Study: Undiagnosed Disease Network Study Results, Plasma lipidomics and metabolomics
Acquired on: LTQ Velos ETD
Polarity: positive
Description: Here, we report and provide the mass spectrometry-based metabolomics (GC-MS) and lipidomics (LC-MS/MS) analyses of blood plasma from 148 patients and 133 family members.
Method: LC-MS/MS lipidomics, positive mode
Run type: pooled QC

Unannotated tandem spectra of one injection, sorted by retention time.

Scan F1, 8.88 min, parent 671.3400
369.2266 44
370.2181 58
558.2627 59
559.2438 31
613.6445 203
614.3951 1000
615.2389 534

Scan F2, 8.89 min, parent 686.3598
177.1378 29
343.3275 28
383.2672 22
413.4231 23
459.4601 45
556.4348 42
625.7324 43
627.4177 24
641.4680 39
651.5538 67
667.5525 49
668.6545 131
669.5942 1000
670.3281 24

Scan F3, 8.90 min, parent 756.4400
295.1775 59
325.2957 53
423.1517 99
509.4755 69
525.4271 53
565.2852 62
595.5434 52
613.2711 97
625.5031 66
626.4420 107
635.4974 119
643.5121 70
658.5238 80
667.3682 69
668.4871 85
669.4863 1000
682.6812 51
695.6490 79
696.5771 174
697.4581 89
698.4026 83
713.6625 213
720.8857 81
721.6995 106
737.5781 135
738.6392 132
739.5827 165
747.2616 60

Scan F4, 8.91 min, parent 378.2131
97.1034 337
99.0624 544
111.1360 319
113.0306 359
123.0758 269
137.1566 193
141.0330 290
155.1676 121
157.0665 346
159.1711 132
171.0670 119
195.2007 197
196.1272 101
235.1812 97
248.1765 325
287.2493 133
290.1641 145
311.3289 91
318.1873 197
319.2880 90
320.1927 91
334.2661 121
336.0777 120
342.3223 110
343.1864 237
359.2466 164
360.2677 870
361.1503 1000

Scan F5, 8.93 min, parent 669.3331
181.0266 183
189.0316 29
227.0478 29
245.0945 75
283.1104 117
297.1259 21
313.1209 320
339.1733 28
353.1891 28
369.1836 1000
383.1992 32
501.1456 47
557.2084 573
613.2711 895
669.3334 416

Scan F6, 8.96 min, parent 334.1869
95.1180 72
99.1072 95
101.1136 175
111.0938 86
113.1492 286
115.0081 231
123.1574 133
139.1391 69
141.1830 90
145.1930 45
149.0763 225
157.0016 192
167.1698 125
169.1287 266
171.1967 199
185.0751 44
193.1751 50
215.1411 263
227.1170 57
273.2374 46
274.2427 148
275.9948 49
289.1987 61
290.3569 63
299.0408 288
305.2272 48
316.1991 478
317.1823 1000

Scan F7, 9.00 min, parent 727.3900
251.1733 38
295.2260 49
323.2158 39
353.2392 36
367.2175 35
369.2029 40
383.2006 46
395.3259 38
425.3008 35
437.5037 51
439.2031 55
481.3811 44
483.3159 49
495.1570 39
509.3961 50
539.3713 51
565.3841 37
581.5474 42
595.5142 37
597.3976 114
629.4759 62
639.5529 59
653.5356 54
667.5726 110
669.4099 1000
691.4062 46
708.5400 44
709.5476 239

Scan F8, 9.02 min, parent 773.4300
97.0649 28
104.1071 43
123.0416 105
137.0574 42
181.0849 33
184.0740 129
195.0996 48
197.0781 31
209.0783 30
221.1149 25
237.1101 32
241.0629 64
245.0941 94
253.1058 37
255.0782 38
259.1105 96
301.1570 31
315.1710 52
331.1323 30
345.1268 27
371.1983 65
385.2143 32
387.1962 36
401.2095 1000
415.2255 988
659.3134 31
691.3160 30
715.3753 847

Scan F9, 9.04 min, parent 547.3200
104.1071 524
105.1103 29
146.9823 46
487.2806 1000
488.2842 337

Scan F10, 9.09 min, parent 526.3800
184.0973 220
185.0699 65
507.4075 1000
508.2982 248

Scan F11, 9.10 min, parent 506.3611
447.4845 1000

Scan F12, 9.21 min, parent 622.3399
459.2631 47
481.4269 194
492.3768 29
503.2209 99
506.2417 157
519.1949 31
561.4358 52
562.3374 1000
563.2932 168
587.2850 26
603.6434 84
604.4274 702
605.2737 108
612.9941 35
613.9246 24
